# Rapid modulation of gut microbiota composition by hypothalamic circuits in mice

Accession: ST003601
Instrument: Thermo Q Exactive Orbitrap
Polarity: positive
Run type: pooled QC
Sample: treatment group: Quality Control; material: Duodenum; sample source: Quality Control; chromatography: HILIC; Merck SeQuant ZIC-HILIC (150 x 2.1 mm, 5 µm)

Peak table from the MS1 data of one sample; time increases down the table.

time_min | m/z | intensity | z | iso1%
9.03 | 233.149 | 1.3e6 | - | -
9.03 | 630.308 | 6.3e5 | - | -
9.03 | 171.113 | 2.0e5 | - | -
9.03 | 83.066 | 7.4e4 | - | -
9.03 | 105.074 | 4.8e4 | - | -
9.09 | 510.355 | 1.3e6 | - | -
9.09 | 518.324 | 1.3e6 | 1 | 30
9.09 | 162.076 | 8.0e5 | - | -
9.09 | 154.097 | 7.8e5 | - | -
9.09 | 276.134 | 3.1e5 | - | -
9.09 | 433.266 | 1.4e5 | - | -
9.09 | 659.339 | 1.4e5 | - | -
9.09 | 425.337 | 6.0e4 | - | -
9.14 | 482.324 | 9.7e5 | - | -
9.14 | 177.043 | 4.5e5 | - | -
9.14 | 179.041 | 3.8e5 | - | -
9.14 | 147.077 | 2.8e5 | - | -
9.14 | 338.050 | 1.1e5 | - | -
9.14 | 340.047 | 7.6e4 | - | -
9.14 | 100.039 | 5.4e4 | - | -
9.20 | 172.097 | 1.4e6 | 1 | 7
9.20 | 64.016 | 9.8e5 | - | -
9.20 | 132.077 | 7.9e5 | - | -
9.20 | 105.042 | 7.8e5 | - | -
9.20 | 104.053 | 6.7e5 | - | -
9.20 | 109.063 | 4.3e5 | - | -
9.20 | 102.055 | 4.2e5 | - | -
9.20 | 533.325 | 2.6e5 | - | -
9.20 | 157.072 | 2.6e5 | - | -
9.20 | 350.174 | 2.5e5 | - | -
9.20 | 155.075 | 2.2e5 | - | -
9.20 | 151.055 | 2.2e5 | - | -
9.20 | 512.307 | 1.6e5 | - | -
9.20 | 152.107 | 6.4e4 | - | -
9.20 | 171.076 | 6.2e4 | - | -
9.20 | 409.314 | 4.6e4 | - | -
9.20 | 210.124 | 4.6e4 | - | -
9.20 | 127.050 | 3.4e4 | - | -
9.25 | 383.228 | 9.2e5 | 1 | 20
9.25 | 267.134 | 8.4e5 | - | -
9.25 | 145.134 | 6.8e5 | - | -
9.25 | 274.176 | 6.8e5 | 1 | 15
9.25 | 198.097 | 5.0e5 | - | -
9.25 | 168.065 | 2.3e5 | - | -
9.25 | 250.128 | 2.2e5 | - | -
9.25 | 83.041 | 2.1e5 | - | -
9.25 | 136.097 | 1.4e5 | - | -
9.25 | 489.271 | 1.1e5 | - | -
9.25 | 172.956 | 9.3e4 | - | -
9.25 | 358.197 | 8.2e4 | - | -
9.25 | 320.207 | 6.4e4 | - | -
9.30 | 202.119 | 1.1e6 | 1 | 7
9.30 | 147.113 | 6.0e5 | - | -
9.30 | 286.176 | 5.3e5 | - | -
9.30 | 297.144 | 4.0e5 | - | -
9.30 | 470.333 | 3.1e5 | - | -
9.30 | 344.164 | 2.5e5 | - | -
9.30 | 83.081 | 2.3e5 | - | -
9.30 | 371.228 | 2.1e5 | - | -
9.30 | 430.266 | 1.9e5 | - | -
9.30 | 352.186 | 1.7e5 | - | -
9.30 | 99.055 | 1.1e5 | - | -
9.30 | 444.281 | 8.6e4 | - | -
9.30 | 247.111 | 7.6e4 | - | -
9.30 | 579.349 | 7.3e4 | - | -
9.30 | 158.092 | 5.9e4 | - | -
9.36 | 182.985 | 1.1e6 | 1 | 5
9.36 | 281.149 | 8.9e5 | - | -
9.36 | 67.042 | 4.6e5 | - | -
9.36 | 357.213 | 4.0e5 | - | -
9.36 | 318.148 | 4.0e5 | - | -
9.36 | 243.134 | 2.9e5 | - | -
9.36 | 330.202 | 2.6e5 | - | -
9.36 | 401.239 | 2.3e5 | - | -
9.36 | 168.077 | 1.8e5 | - | -
9.36 | 363.169 | 1.8e5 | - | -
9.36 | 226.118 | 1.5e5 | - | -
9.36 | 140.082 | 1.5e5 | - | -
9.36 | 461.260 | 1.5e5 | - | -
9.36 | 224.012 | 1.2e5 | - | -
9.36 | 138.068 | 1.2e5 | - | -
9.36 | 169.097 | 7.2e4 | - | -
9.36 | 181.988 | 7.0e4 | - | -
9.36 | 181.097 | 6.7e4 | - | -
9.36 | 132.109 | 6.4e4 | - | -
9.36 | 145.985 | 5.8e4 | - | -
9.36 | 228.196 | 5.1e4 | - | -
9.36 | 142.050 | 4.6e4 | - | -
9.41 | 120.066 | 1.3e6 | - | -
9.41 | 217.155 | 1.2e6 | - | -
9.41 | 167.048 | 7.9e5 | - | -
9.41 | 304.186 | 6.5e5 | 1 | 14
9.41 | 477.282 | 4.9e5 | - | -
9.41 | 88.039 | 4.0e5 | - | -
9.41 | 121.099 | 2.5e5 | - | -
9.41 | 117.102 | 1.4e5 | - | -
9.41 | 84.066 | 1.1e5 | - | -
9.41 | 442.266 | 7.8e4 | - | -
9.41 | 95.056 | 4.7e4 | - | -
9.47 | 375.223 | 1.3e6 | 1 | 18
